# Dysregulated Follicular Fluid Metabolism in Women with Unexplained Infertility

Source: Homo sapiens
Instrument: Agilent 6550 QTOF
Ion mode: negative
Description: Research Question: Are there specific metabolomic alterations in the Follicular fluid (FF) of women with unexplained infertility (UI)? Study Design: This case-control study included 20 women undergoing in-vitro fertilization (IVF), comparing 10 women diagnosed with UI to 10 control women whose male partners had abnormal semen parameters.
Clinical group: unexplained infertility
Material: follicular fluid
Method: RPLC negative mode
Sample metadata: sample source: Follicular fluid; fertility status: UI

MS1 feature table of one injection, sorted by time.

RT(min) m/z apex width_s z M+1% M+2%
7.80 276.987 2.4e3 185 - - -
7.80 670.369 2.1e3 22 - - -
7.80 671.363 1.9e3 22 - - -
7.80 545.175 1.9e3 31 - - -
7.80 262.992 1.7e3 21 - - -
7.80 568.272 1.5e3 22 - - -
7.80 144.988 1.4e3 101 - - -
7.80 291.155 1.2e3 19 - - -
7.80 233.150 1.2e3 26 - - -
7.80 505.308 1.1e3 24 - - -
7.86 340.986 3.9e3 171 - - -
7.86 372.990 3.8e3 155 - - -
7.86 360.988 3.8e3 142 - - -
7.86 277.139 2.3e3 51 - - -
7.86 424.239 1.9e3 58 - - -
7.86 190.990 1.6e3 156 - - -
7.86 679.394 1.5e3 17 - - -
7.86 269.833 1.4e3 154 - - -
7.86 250.142 1.3e3 24 - - -
7.95 522.996 5.2e3 132 - - -
7.95 229.877 4.7e3 163 - - -
7.95 412.990 4.4e3 90 1 21 -
7.95 146.984 1.8e3 169 - - -
7.95 168.987 1.4e3 112 - - -
7.95 457.251 1.4e3 35 - - -
7.95 198.987 1.3e3 34 - - -
8.00 284.217 4.5e3 34 - - -
8.00 464.995 4.0e3 220 - - -
8.00 499.282 3.1e3 33 - - -
8.00 445.285 3.1e3 38 - - -
8.00 469.292 3.0e3 59 - - -
8.00 463.254 2.1e3 35 - - -
8.00 453.142 1.8e3 33 - - -
8.00 477.313 1.6e3 39 - - -
8.00 339.246 1.4e3 32 - - -
8.00 506.317 1.1e3 34 - - -
8.00 681.020 1.1e3 27 - - -
8.08 363.247 3.6e3 37 - - -
8.08 570.251 2.2e3 25 - - -
8.08 437.282 1.8e3 17 - - -
8.08 620.177 1.6e3 17 - - -
8.08 115.917 1.2e3 189 - - -
8.16 490.993 5.0e3 146 - - -
8.16 396.989 4.2e3 155 - - -
8.16 452.991 4.1e3 172 - - -
8.16 516.996 4.1e3 215 - - -
8.16 428.990 4.0e3 160 - - -
8.16 426.990 3.8e3 165 - - -
8.16 414.991 3.6e3 164 - - -
8.16 227.197 3.3e3 39 - - -
8.16 388.989 3.2e3 171 - - -
8.16 352.983 3.0e3 106 - - -
8.16 280.978 2.6e3 34 - - -
8.16 226.990 1.9e3 159 - - -
8.23 438.992 4.9e3 106 - - -
8.23 456.992 4.4e3 120 - - -
8.23 434.991 4.3e3 244 - - -
8.23 478.995 4.1e3 216 - - -
8.23 378.987 3.9e3 171 - - -
8.23 249.145 3.7e3 46 - - -
8.23 269.207 2.9e3 75 - - -
8.23 583.273 2.7e3 30 - - -
8.23 320.985 1.8e3 52 - - -
8.23 250.988 1.6e3 34 - - -
8.23 256.998 1.4e3 64 - - -
8.23 200.992 1.3e3 105 - - -
8.23 341.260 1.1e3 31 - - -
8.31 496.296 4.9e3 29 - - -
8.31 551.002 4.7e3 163 - - -
8.31 488.992 4.7e3 127 - - -
8.31 416.991 4.6e3 215 - - -
8.31 547.002 4.4e3 143 - - -
8.31 502.994 4.4e3 148 - - -
8.31 484.994 4.2e3 220 - - -
8.31 492.995 4.0e3 211 - - -
8.31 454.999 4.0e3 126 - - -
8.31 527.000 4.0e3 176 - - -
8.31 534.997 3.7e3 136 - - -
8.31 596.264 3.3e3 21 - - -
8.31 548.286 3.2e3 33 - - -
8.31 319.222 3.1e3 61 - - -
8.31 365.261 2.4e3 26 - - -
8.31 547.290 2.2e3 26 - - -
8.31 280.997 2.1e3 34 - - -
8.31 312.993 2.1e3 85 - - -
8.31 610.236 1.7e3 16 - - -
8.31 232.998 1.2e3 45 - - -
8.37 253.212 5.3e3 57 - - -
8.37 450.991 5.1e3 113 - - -
8.37 537.002 5.0e3 124 - - -
8.37 969.579 4.8e3 15 - - -
8.37 476.994 4.7e3 112 - - -
8.37 500.994 4.6e3 95 - - -
8.37 579.005 4.5e3 171 - - -
8.37 398.988 4.4e3 101 - - -
8.37 498.995 4.4e3 178 - - -
8.37 993.581 4.4e3 20 1 53 -
8.37 482.995 4.3e3 191 - - -
8.37 462.994 4.3e3 128 - - -
8.37 496.997 4.2e3 147 - - -
8.37 561.002 4.2e3 171 - - -
8.37 470.993 4.1e3 194 - - -
8.37 508.998 4.0e3 216 - - -
8.37 553.001 4.0e3 179 - - -
8.37 460.994 4.0e3 183 - - -
8.37 390.989 3.9e3 161 - - -
8.37 515.000 3.9e3 159 - - -
8.37 422.994 3.9e3 189 - - -
8.37 442.991 3.8e3 151 - - -
8.37 538.997 3.7e3 217 - - -
8.37 446.993 3.7e3 158 - - -
8.37 383.252 3.5e3 24 - - -
8.37 290.982 3.0e3 45 - - -
8.37 230.984 2.8e3 131 - - -
8.37 536.229 2.6e3 16 - - -
8.37 232.980 2.0e3 187 - - -
8.37 294.985 1.9e3 67 - - -
8.37 606.292 1.8e3 20 - - -
8.37 256.978 1.6e3 45 - - -
8.37 196.981 1.5e3 74 - - -
8.37 634.231 1.5e3 16 - - -
8.43 430.989 5.2e3 95 - - -
8.43 468.992 4.8e3 117 - - -
8.43 508.992 4.7e3 67 - - -
8.43 436.991 4.7e3 106 - - -
8.43 494.998 4.6e3 184 - - -
8.43 529.000 4.4e3 152 - - -
8.43 474.994 4.4e3 151 - - -
8.43 581.003 4.4e3 49 - - -
8.43 424.989 4.2e3 143 - - -
8.43 589.003 4.2e3 180 - - -
8.43 577.004 4.1e3 192 - - -
8.43 520.997 4.0e3 150 - - -
8.43 404.985 3.9e3 45 - - -
8.43 410.990 3.8e3 155 - - -
8.43 621.006 3.7e3 177 - - -
8.43 591.004 3.6e3 188 - - -
8.43 535.002 3.6e3 92 - - -
8.43 623.008 3.5e3 62 - - -
8.43 469.284 3.4e3 28 - - -
8.43 657.009 3.4e3 165 - - -
8.43 316.984 3.3e3 63 - - -
8.43 331.219 3.1e3 23 - - -
8.43 487.314 3.0e3 27 - - -
8.43 282.982 2.6e3 114 - - -
8.43 222.994 1.8e3 155 - - -
8.43 208.982 1.7e3 34 - - -
8.43 194.985 1.7e3 176 - - -
8.43 234.994 1.5e3 82 - - -
8.43 229.002 1.4e3 27 - - -
8.43 152.993 1.4e3 89 - - -
8.43 241.211 1.3e3 15 - - -
8.50 587.003 5.1e3 114 - - -
8.50 583.004 4.9e3 136 - - -
8.50 540.996 4.8e3 57 - - -
8.50 601.008 4.8e3 79 - - -
8.50 532.997 4.7e3 80 - - -
8.50 567.000 4.6e3 139 - - -
8.50 597.005 4.5e3 128 - - -
8.50 524.997 4.4e3 178 - - -
8.50 573.001 4.1e3 189 - - -
8.50 585.001 4.1e3 154 - - -
8.50 480.995 4.1e3 139 - - -
8.50 571.002 4.0e3 183 - - -
8.50 563.003 4.0e3 207 - - -
8.50 595.005 3.9e3 188 - - -
8.50 603.002 3.8e3 121 - - -
8.50 636.248 3.8e3 23 - - -
8.50 593.006 3.7e3 192 - - -
8.50 559.001 3.7e3 119 - - -
8.50 543.001 3.7e3 129 - - -
8.50 465.271 3.7e3 60 - - -
8.50 638.249 3.0e3 23 - - -
8.50 258.987 1.9e3 65 - - -
8.50 510.228 1.6e3 15 - - -
8.57 632.308 5.0e3 27 1 35 -
8.57 556.999 4.3e3 141 - - -
8.57 615.006 4.2e3 136 - - -
8.57 599.003 4.2e3 173 - - -
8.57 616.288 4.1e3 23 - - -
8.57 506.995 3.9e3 195 - - -
8.57 625.007 3.8e3 175 - - -
8.57 609.008 3.6e3 84 - - -
8.57 639.007 3.3e3 157 - - -
8.57 395.253 3.2e3 39 - - -
8.57 816.475 3.0e3 20 - - -
8.57 350.992 2.4e3 96 - - -
8.57 343.223 2.3e3 48 - - -
8.57 646.276 2.3e3 23 - - -
8.57 244.985 2.0e3 31 - - -
8.57 202.990 1.9e3 192 - - -
8.57 656.310 1.8e3 24 - - -
8.57 238.990 1.7e3 115 - - -
8.57 300.256 1.6e3 16 - - -
8.57 128.993 1.5e3 194 - - -
8.63 454.992 4.1e3 88 - - -
8.63 629.008 4.0e3 141 - - -
8.63 611.007 3.8e3 139 - - -
8.63 617.004 3.7e3 120 - - -
8.63 649.007 3.5e3 128 - - -
